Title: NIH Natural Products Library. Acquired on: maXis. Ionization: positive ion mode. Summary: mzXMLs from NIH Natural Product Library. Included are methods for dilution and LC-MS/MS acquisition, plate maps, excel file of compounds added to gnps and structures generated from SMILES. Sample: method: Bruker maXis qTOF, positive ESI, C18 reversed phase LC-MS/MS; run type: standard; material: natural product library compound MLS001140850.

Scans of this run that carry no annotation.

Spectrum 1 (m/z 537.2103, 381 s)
106.9952  45
162.9704  42
235.0014  94
250.9666  48
258.1140  50
260.9387  40
262.0330  41
271.1478  51
297.1002  51
304.0667  39
315.1890  46
355.3935  40
369.1995  100
371.1634  75
374.3972  38
385.1803  50
396.6578  46
412.1745  38
475.1899  39
530.1527  40
534.3173  55
534.9431  42

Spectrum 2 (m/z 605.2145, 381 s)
176.9978  39
230.2260  32
292.9058  39
319.2370  28
419.2352  50
437.2229  36
438.2360  34
451.0145  35
456.9811  29
488.8313  38
496.8417  33
503.0674  36
537.3939  100
538.1332  26
538.3778  38
539.4011  37
540.5182  27
542.1621  37
566.1061  26
597.3046  26
603.1998  26
603.5518  38

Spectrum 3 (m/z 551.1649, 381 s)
127.0401  54
128.0606  59
129.9844  52
171.0615  47
195.9371  65
199.1007  55
204.9164  59
214.1085  51
215.0852  59
245.1145  61
246.1064  45
272.0465  49
310.3107  52
313.1781  51
338.8822  46
371.1557  100
425.2264  58
425.2552  48
503.7556  54
544.3702  48
549.4855  53
549.5695  49

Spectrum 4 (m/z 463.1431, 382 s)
111.0438  58
127.0373  50
149.0576  53
199.0913  53
240.9816  55
261.9556  50
277.0027  51
288.1430  50
312.0029  51
338.1632  86
359.1252  63
365.1440  53
377.1880  100
385.2937  56
392.2150  55
401.2014  60
419.7569  63
434.1458  64
435.3866  71
437.1825  59
439.2823  51
452.7406  51

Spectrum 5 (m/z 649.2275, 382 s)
161.0881  83
192.0011  83
202.9837  93
280.9386  61
291.2222  56
293.2841  56
335.1190  59
345.2169  54
361.1535  85
371.1611  72
372.0057  94
372.1555  80
427.2151  59
483.7796  61
485.1989  70
496.4957  81
528.2069  70
538.3806  56
625.8149  59
647.1388  83
647.4781  57
647.5338  100

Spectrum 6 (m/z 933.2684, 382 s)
156.9521  40
173.1295  36
221.0484  39
266.9268  49
322.8924  43
325.9610  51
335.9356  37
372.8699  56
378.9048  41
419.1801  100
421.2343  88
430.9007  36
455.1237  38
474.1102  37
501.8940  37
537.3857  93
537.4456  42
538.3981  94
538.4519  36
720.3408  36
781.3040  39
799.3255  39

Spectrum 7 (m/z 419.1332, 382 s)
126.8518  70
142.0705  100
151.0764  75
156.0732  53
235.2632  67
239.7874  55
252.8397  85
253.9327  58
260.1292  83
262.1167  27
293.1386  75
309.0399  60
309.0953  53
309.8551  75
333.1651  43
346.1976  48
361.1913  47
366.0986  40
380.1883  48
417.2530  47

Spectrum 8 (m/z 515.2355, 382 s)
105.0002  31
115.0203  86
117.0145  33
130.8662  37
133.0344  35
143.0157  100
145.0080  27
232.0351  39
301.1236  28
315.0296  27
333.1213  35
349.1865  29
371.1700  30
372.1665  21
381.1430  26
391.0600  27
402.1743  34
406.0351  27
409.3215  22
424.2251  27
471.7162  23
515.2323  26

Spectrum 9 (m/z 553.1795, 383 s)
127.0320  23
133.0817  23
172.0703  19
184.8814  21
215.0850  23
218.9168  15
226.7899  26
236.9571  17
354.3321  25
362.9177  21
371.1555  22
395.4770  23
422.1943  21
422.2965  23
449.2700  19
450.2197  22
473.3213  22
510.2839  27
530.2574  19
549.9702  28
550.6263  19
551.3535  100

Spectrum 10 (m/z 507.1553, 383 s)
98.9742  44
121.1014  57
126.9727  56
135.0034  43
139.1135  53
169.0474  51
171.0566  43
171.0823  52
181.0238  47
186.0876  52
193.0807  60
208.0506  68
226.9638  55
259.1155  47
328.0372  47
369.8664  67
371.1637  72
421.2338  59
429.3157  51
431.2969  55
505.1715  45
505.3311  100

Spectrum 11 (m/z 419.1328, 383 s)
142.0609  64
152.0906  74
161.1334  79
179.0044  34
200.1015  39
203.0316  54
213.0524  8
213.9830  84
273.2621  57
281.0417  25
293.1337  69
296.0681  48
297.2473  57
313.3292  100
321.1420  38
331.2025  43
333.1504  61
341.2675  36
402.1024  51
408.4369  38

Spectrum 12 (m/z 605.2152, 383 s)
160.9389  27
165.0884  21
167.0351  38
208.9328  31
254.0910  31
311.1348  30
312.8257  27
329.1159  21
331.9853  22
335.9498  36
353.1903  27
361.8758  30
371.1689  28
494.4572  23
516.0820  29
537.4006  100
537.4368  39
538.3873  37
540.3880  26
542.1522  22
565.1256  23
597.6104  27

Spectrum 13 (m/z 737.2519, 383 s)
128.9539  73
164.9223  69
225.1176  59
300.9682  63
353.3213  65
355.2880  59
361.8228  67
371.1666  73
409.1451  78
420.2214  84
460.4418  78
473.1048  53
478.2050  69
501.1669  73
537.3785  65
561.7714  53
577.3409  100
673.4750  82
675.2012  71
712.7587  63
733.0229  53
735.4929  73

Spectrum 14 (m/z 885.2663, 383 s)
158.9730  22
182.0293  22
202.8842  19
222.9459  13
254.9451  13
322.9099  12
333.2122  13
360.8883  13
370.0425  22
371.1627  100
372.1604  16
372.2856  15
373.1557  16
375.2528  35
376.2609  18
525.0822  22
535.2601  16
537.3911  68
538.3976  15
577.0540  18
621.4007  15
658.3092  12

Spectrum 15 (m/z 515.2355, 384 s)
115.0204  16
129.0917  10
133.0341  24
133.0993  11
143.0168  100
144.0150  11
145.0098  9
161.0278  8
183.0888  10
183.8571  10
185.0302  10
241.1697  8
244.2642  8
313.7168  8
328.2173  9
329.2096  7
330.2215  10
372.1749  9
425.2627  9
429.3150  11
452.9559  10
504.9342  8

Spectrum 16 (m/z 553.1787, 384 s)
159.1286  5
171.0666  11
199.0915  12
200.0986  13
262.0776  9
273.9962  10
313.1847  13
316.8513  14
345.0426  10
365.1390  10
371.1628  16
371.2493  4
425.1108  17
425.1970  11
465.2458  13
473.3557  13
531.2523  11
534.7305  8
544.2997  4
550.6329  9
551.3534  100
551.5861  16

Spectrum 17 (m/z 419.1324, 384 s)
101.0421  100
124.0783  86
142.0584  82
179.0609  86
183.0780  91
190.9103  11
216.8954  11
221.0480  86
235.0064  70
293.1339  68
323.0886  89
331.2169  86
335.1877  70
401.1888  89
401.2885  32
417.3173  73
419.1367  41

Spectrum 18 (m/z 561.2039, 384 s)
121.1013  57
181.0826  74
196.9746  57
233.1854  80
241.9028  46
264.9109  74
272.9528  93
278.2259  30
299.1994  94
308.8464  46
371.1557  57
393.2122  65
411.2047  76
431.0570  98
441.4743  78
499.5373  59
512.3314  85
527.9545  100
555.5616  69
558.3187  31
558.4504  54

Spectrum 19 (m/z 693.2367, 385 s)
343.2122  29
345.1129  49
369.1967  34
371.1595  100
372.1510  42
385.1711  46
408.8149  46
445.2334  70
471.7895  42
476.3135  63
492.3041  50
526.7205  43
537.4039  51
539.3889  33
563.7730  57
573.9598  59
577.5798  46
579.3940  39
627.1240  38
665.5031  42
687.8160  33
691.4955  42

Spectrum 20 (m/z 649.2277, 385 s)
106.9559  84
112.9660  71
123.0121  65
158.9604  75
204.9332  91
219.7479  80
226.9463  60
230.9721  85
242.9875  69
250.2982  100
290.7803  76
371.1419  65
396.8713  65
403.1845  62
418.6642  64
427.8276  55
436.9654  53
465.4218  62
520.5858  51
547.6014  64
617.9918  71
635.6306  62

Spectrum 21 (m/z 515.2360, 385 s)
104.9873  7
105.0047  12
114.9869  8
115.0212  34
117.0276  8
119.0154  9
123.0565  9
133.0406  9
135.0302  8
143.0168  100
143.1449  8
144.0183  20
145.0155  9
161.0256  8
175.9562  6
182.0592  8
191.1748  6
287.9034  6
316.0484  6
329.2104  8
371.2003  6
410.3021  5

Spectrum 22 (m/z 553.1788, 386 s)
133.0636  43
135.0106  29
187.0340  9
230.9333  35
276.8804  32
306.0623  29
313.1819  24
316.2395  21
339.1609  23
342.8177  24
371.1696  24
385.1798  29
385.2580  35
425.2226  25
444.1516  31
473.3481  20
473.5149  4
474.3533  31
516.3362  21
551.3535  100
551.4565  20

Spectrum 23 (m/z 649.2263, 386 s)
106.9500  81
139.0738  85
161.0781  72
216.0910  87
226.9553  68
243.9476  62
265.1222  64
270.0872  70
363.7037  66
371.1489  79
382.8437  68
417.3508  87
459.0600  66
487.0994  62
537.4091  66
538.4070  100
552.3542  77
586.2952  83
590.3406  76
627.0551  70
636.8821  81
647.4560  92

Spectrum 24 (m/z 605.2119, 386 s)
105.0362  34
128.9564  40
156.9871  26
218.9176  33
245.1431  29
256.0846  32
325.1532  38
357.1707  37
397.6775  44
413.8291  29
419.2151  25
423.9677  25
424.9764  26
463.9770  34
486.9281  33
498.3115  26
537.3882  100
538.3950  48
539.0204  27
539.3994  27
573.4273  27
596.2694  43

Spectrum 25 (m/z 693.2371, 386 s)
163.0290  48
166.0850  89
174.0815  100
216.9253  57
226.9403  52
243.0687  59
311.2793  52
339.1426  91
368.7464  85
371.1608  67
373.0163  57
422.2974  69
442.2159  48
490.9329  67
492.8000  48
521.1639  72
553.1122  48
605.3726  56
622.2804  67
681.0175  59
682.5038  50
685.0487  57

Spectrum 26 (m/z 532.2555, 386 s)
105.0017  100
123.0101  31
143.0147  80
144.9220  40
163.1052  40
187.0530  38
211.1311  35
212.1126  28
216.9903  46
217.0719  27
226.2317  4
226.9583  30
230.7353  4
234.9948  59
260.2706  4
356.8811  51
371.1620  28
385.1759  21
405.1901  29
428.1745  31
529.3887  37
530.3685  38

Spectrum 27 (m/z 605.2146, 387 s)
158.9558  31
174.0159  46
241.7889  34
266.8880  38
267.0961  31
291.9089  52
310.3425  33
319.6784  33
332.6754  29
339.1646  35
373.1585  31
374.1511  30
382.1508  37
388.4680  36
409.1700  41
437.0247  47
492.3009  42
510.7031  39
537.3987  100
538.3991  63
548.5346  30
572.7698  69

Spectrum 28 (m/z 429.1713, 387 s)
167.8080  46
182.9842  57
196.2522  84
199.9245  66
228.9897  32
229.0680  86
259.0519  61
265.1286  68
267.0018  100
293.0866  66
311.2943  48
312.2879  55
327.7531  32
341.6690  70
350.1380  73
368.1658  43
368.6624  96
371.1505  41
384.6917  48
424.4104  41

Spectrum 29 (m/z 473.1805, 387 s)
113.9627  100
115.9643  62
116.0608  75
162.1915  87
200.0540  63
238.1201  63
259.1064  75
265.1060  83
294.0960  98
303.1549  79
306.1563  62
312.2914  92
397.7847  58
401.9635  60
405.4105  17
409.1499  79
423.1772  62
464.9936  81
467.8304  23
468.1275  21
471.2928  77

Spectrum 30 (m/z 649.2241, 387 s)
110.9677  100
128.9541  90
154.9267  76
188.9879  80
220.8799  63
255.1777  84
320.1946  78
321.0962  65
339.1463  84
371.1658  80
377.2140  88
380.1536  67
405.2061  67
424.1317  71
493.2773  69
538.4107  67
562.4000  61
566.2391  69
632.4748  69
645.5049  73
647.3755  61
647.4207  76

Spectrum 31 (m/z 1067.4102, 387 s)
147.9978  13
200.7979  13
313.1804  12
325.2358  12
388.8760  15
399.4461  12
405.9156  12
413.3757  12
439.1200  12
512.5669  13
524.1077  12
537.3938  13
538.3784  13
538.4200  15
551.4612  12
553.3664  100
554.3729  38
554.5455  13
586.1362  13
629.0758  11
755.8088  12
903.9327  16

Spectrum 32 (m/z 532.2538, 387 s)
95.8902  24
105.0077  54
115.0177  52
132.9855  28
133.0337  48
142.9426  37
143.0154  100
145.1785  30
167.1383  36
223.9102  41
234.8911  34
234.9978  33
236.9576  45
243.1556  55
339.1573  38
345.0619  35
346.9945  41
362.8502  24
385.1721  34
432.0586  30
437.1870  43
473.5734  36

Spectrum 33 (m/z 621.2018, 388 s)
170.9323  52
186.9061  31
216.9253  29
240.9588  100
241.7239  37
242.9530  50
271.1480  31
313.1798  34
333.0994  29
359.2122  30
369.1631  29
409.1429  44
411.1447  31
474.4010  28
537.3961  50
538.4084  33
577.3393  52
579.3409  39
585.3669  29
606.7543  35
619.3000  35
619.4083  48

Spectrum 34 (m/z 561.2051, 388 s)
156.8499  78
171.0591  78
264.1151  69
298.1989  100
307.1180  69
324.3316  76
341.7313  96
351.0135  69
357.1365  71
399.2663  73
407.7498  62
410.9632  76
418.4042  64
459.5075  62
473.9932  80
479.3422  91
494.9934  62
495.5382  78
497.6849  93
519.1208  67
557.5627  62
559.3976  98

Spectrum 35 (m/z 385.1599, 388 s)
128.0313  100
205.7720  100
230.9483  61
269.7829  67
290.1567  93
290.8113  70
331.1992  96

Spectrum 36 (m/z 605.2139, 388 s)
156.0657  25
193.9863  29
227.1260  20
243.1216  27
299.8543  23
326.9102  23
339.1644  24
345.1652  21
355.7913  21
356.9410  24
357.1554  31
387.1860  21
418.0664  27
429.2827  33
442.1946  26
495.7731  22
532.1158  23
537.3907  100
537.4456  20
538.3990  38
539.3851  22
603.4442  25

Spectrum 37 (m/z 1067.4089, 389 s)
128.9540  18
158.9582  19
210.9286  18
243.9039  21
278.9040  17
313.1756  19
343.7209  16
360.1141  23
371.1732  17
416.8506  19
439.1405  17
450.9088  19
487.8680  16
534.2712  16
538.3912  21
553.0088  20
553.3653  100
554.3770  57
554.9106  20
555.3762  33
556.3639  20
778.1473  17

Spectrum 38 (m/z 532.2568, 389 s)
110.9760  65
115.0166  43
143.0139  65
144.9602  45
172.9960  42
214.8897  19
216.9779  100
234.9976  47
287.1540  17
303.1374  65
313.0760  17
385.1483  34
385.1756  26
403.1692  44
415.9855  30
459.7123  70
465.9680  37
467.1244  35
473.3131  34
508.2723  38
512.7873  40
530.3818  36

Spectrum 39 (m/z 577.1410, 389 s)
168.9390  25
170.9315  16
186.9440  26
240.9589  31
242.9669  30
276.1554  21
293.1375  28
335.7678  19
341.2458  28
343.2230  17
371.1387  21
385.1678  28
409.1386  17
413.3188  24
428.8869  18
431.3098  21
504.7159  23
541.8378  21
556.8533  21
569.5967  19
575.3773  17
575.4093  100

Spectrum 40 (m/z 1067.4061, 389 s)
107.9651  21
132.9879  13
135.0037  13
176.9318  14
227.0782  12
243.9415  16
313.1842  24
359.2086  13
359.3293  17
372.1750  12
520.8323  12
537.3892  36
538.2750  17
538.4056  27
551.4046  15
552.4245  12
553.3747  100
554.3792  33
555.3662  12
556.3533  12
589.8185  13
635.0252  13

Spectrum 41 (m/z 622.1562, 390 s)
177.1039  34
188.9360  37
226.9463  28
240.9766  32
241.9576  25
242.9603  60
243.9632  27
244.9465  33
332.1093  29
344.8698  22
371.1607  24
410.1524  22
524.9830  25
533.3796  22
537.3959  100
538.3970  31
567.3290  29
578.3293  27
579.3387  50
618.4536  24
619.4297  40
619.4616  26

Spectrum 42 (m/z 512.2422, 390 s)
104.9974  26
105.8906  19
115.0222  89
119.0125  37
128.9564  20
143.0170  100
143.0473  25
143.1092  10
144.0202  32
161.0274  24
162.9274  8
192.1751  23
195.0191  29
215.1817  23
278.9309  20
289.1476  26
344.2343  25
371.1659  23
374.9446  19
386.8222  24
391.9947  26
396.0401  14

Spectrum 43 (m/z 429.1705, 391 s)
116.8578  46
135.0432  33
135.0825  15
144.9270  49
149.0531  17
156.9475  38
189.0183  43
194.9999  39
202.1117  43
214.2576  50
230.8732  35
284.9734  25
292.7192  13
311.2929  100
313.3057  39
337.9933  61
343.2127  25
352.7279  54
369.2211  45
371.1626  17
423.3171  21

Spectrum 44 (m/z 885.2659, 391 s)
172.8708  22
226.9406  21
301.1420  29
303.9634  33
339.1578  42
351.2157  26
365.1480  23
370.3578  21
371.1628  100
372.1576  70
373.1624  31
456.1359  24
473.0762  31
488.2430  21
492.2001  23
495.1851  27
537.3936  40
538.3859  22
642.8641  25
689.7357  22
779.5155  22
883.5860  91

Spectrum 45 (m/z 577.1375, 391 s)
120.0092  78
151.0645  41
171.9352  55
173.0802  45
186.9445  64
191.0706  100
208.0743  50
216.9227  67
240.9613  93
242.9512  59
242.9977  58
303.1554  62
371.1682  53
410.1415  51
411.1420  58
454.1827  43
455.7917  49
541.8622  64
558.4714  63
571.0334  59
574.7300  47
575.3860  49

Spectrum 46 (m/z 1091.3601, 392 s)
242.9557  28
331.8560  16
352.9149  15
366.9225  21
373.1707  29
387.1830  16
409.1463  57
420.8106  16
526.8505  18
537.3876  46
541.1305  16
576.8792  18
577.0322  16
577.3289  65
578.3325  31
579.3355  100
580.3232  23
581.3422  19
630.0800  20
762.7640  16
921.4974  17
993.9042  20

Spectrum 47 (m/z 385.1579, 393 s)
147.1180  65
155.0856  85
235.9879  100
297.2863  65
324.3326  65
383.2379  76

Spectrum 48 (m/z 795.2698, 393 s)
218.9206  47
277.1294  36
277.1725  44
283.1521  49
293.6804  38
324.1749  35
335.8964  43
371.1534  73
374.1172  35
403.1823  47
412.1393  42
485.0951  35
511.2080  36
534.8903  56
535.3589  35
538.3992  100
548.2374  37
551.1305  42
575.3985  36
591.9096  41
689.4485  37
713.3994  46

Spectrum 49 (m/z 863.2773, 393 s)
175.0338  20
288.9248  21
343.2166  17
349.1819  70
349.2827  22
350.1882  56
351.1972  20
385.1767  23
388.8336  15
412.8588  18
537.3991  100
538.3981  46
538.4904  17
539.4006  18
598.6885  20
681.3046  19
781.2950  17
786.0811  15
793.7388  16
795.5523  33
798.5177  18
860.4653  26

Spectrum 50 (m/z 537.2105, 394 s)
156.0784  56
170.0820  46
184.0413  81
234.9950  100
236.9823  49
247.1445  69
249.0285  46
257.3189  57
265.0382  68
267.8711  48
319.7036  52
416.1445  47
419.4438  49
429.6877  64
448.1120  54
482.7085  59
500.7630  48
504.0240  55
511.9998  53
514.1457  48
524.8238  48
526.9370  51

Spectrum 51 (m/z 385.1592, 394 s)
101.9588  51
144.9653  83
184.9983  51
211.1111  60
212.1389  72
246.1193  62
269.7441  41
271.1482  68
274.0267  25
282.1011  81
286.3120  41
308.1728  100
325.3186  79
328.9111  55

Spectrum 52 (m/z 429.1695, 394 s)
119.0734  100
120.0353  58
136.9230  55
149.1016  50
155.0235  8
158.9685  80
161.0808  87
175.0389  72
258.9241  62
267.1354  65
277.2484  70
311.2888  65
312.3058  67
356.2351  65
360.7193  53
389.1551  85
420.0432  50
427.3228  57

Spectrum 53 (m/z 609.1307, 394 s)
170.0794  55
178.1332  82
184.0602  72
189.0921  55
334.7116  57
381.3229  57
390.9514  70
441.2291  63
458.2251  55
526.5487  55
537.3817  84
537.4164  72
538.3905  100
538.4073  82
539.3584  54
539.3907  91
540.3989  87
589.2005  55
605.3998  70
606.4210  70
606.8823  75
607.2403  55

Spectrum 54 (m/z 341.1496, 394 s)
120.9835  23
135.8654  7
144.9602  59
175.9590  41
177.1623  74
198.9719  100
216.9774  55
224.9152  60
235.0011  45
239.0919  52
269.1561  74
285.1984  45

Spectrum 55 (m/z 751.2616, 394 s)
234.0014  25
235.1323  33
241.1798  33
324.7338  26
387.2141  26
396.1989  25
418.8488  25
423.4560  25
468.7052  30
471.1558  30
522.7968  31
537.3978  29
538.3776  35
653.3163  27
694.3846  54
709.3770  38
711.3851  100
717.5297  29
738.6939  36
742.0406  26
748.5226  28
749.5507  27

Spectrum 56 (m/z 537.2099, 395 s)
135.0198  55
144.9595  55
145.0130  81
164.9149  57
180.9866  77
182.8953  64
201.2380  56
216.9827  57
217.9847  60
237.2425  69
238.9870  57
291.2054  60
356.1069  55
369.2033  100
385.1915  76
395.3431  63
403.1752  68
407.4889  59
493.8077  61
500.8070  60
521.1910  63
530.9277  68

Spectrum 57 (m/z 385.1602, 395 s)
137.1349  29
216.1140  85
236.8993  71
252.1568  69
289.1475  19
309.2180  52
310.2057  31
311.1283  60
320.3156  96
324.3282  100
357.0164  71

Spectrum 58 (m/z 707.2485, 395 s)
128.9541  70
197.8447  65
205.0818  58
251.7808  65
271.8563  74
293.0797  68
372.1595  63
443.4345  70
515.5585  63
518.9217  75
525.2929  53
529.1499  63
537.3536  58
537.3859  89
537.4182  58
538.3867  82
650.1247  100
651.0689  53
667.5245  70
704.2785  54
705.2137  56
705.4410  63

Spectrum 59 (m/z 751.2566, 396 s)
207.1076  38
209.1375  37
235.1348  50
401.0542  44
449.1527  39
451.3022  37
532.1896  40
537.3928  70
569.0177  37
571.3321  47
611.1694  39
669.7677  44
693.3442  58
693.4767  40
696.3624  41
709.3880  100
710.3917  38
713.3978  40
715.6162  39
715.9091  37
739.4235  40
747.4311  54

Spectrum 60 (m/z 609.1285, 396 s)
105.0648  64
107.9650  72
184.8898  69
241.1394  72
250.9637  69
255.9030  90
262.9005  52
270.9874  54
280.1757  70
283.2653  64
297.2444  54
309.1985  67
321.2457  74
353.8234  57
357.1480  64
386.1765  54
419.3373  64
477.1967  61
538.4000  80
539.3347  100
539.3969  85
606.4095  75

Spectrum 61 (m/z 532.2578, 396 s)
110.9782  40
111.1145  37
114.9592  56
115.0216  100
143.0181  86
144.9601  54
159.0009  51
226.9732  68
234.9890  60
311.2126  45
332.9131  6
343.2600  47
344.4041  29
401.7599  50
403.1814  33
420.1895  47
433.3253  41
458.5441  45
483.3028  63
487.3542  44
521.7773  22
530.3867  35

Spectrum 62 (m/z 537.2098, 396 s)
114.0116  63
145.0059  66
146.9633  76
158.9634  74
162.9782  100
198.9718  68
216.9816  87
243.0160  65
285.2251  74
308.1866  69
319.1556  68
351.6630  60
371.1506  71
371.1979  66
372.2118  69
386.1845  59
402.7542  62
410.2136  59
414.6516  59
477.8058  62
478.3628  71
489.3336  63

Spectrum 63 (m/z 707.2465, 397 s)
188.0834  31
195.9402  51
198.9689  35
243.9508  42
248.9750  51
279.0972  32
307.9141  32
380.3129  37
390.1056  36
428.8009  31
464.2002  43
464.8007  49
483.1762  34
494.7505  46
537.3873  100
540.1812  39
585.3272  33
629.9150  36
632.7454  35
651.9583  33
705.2247  35
705.5136  39
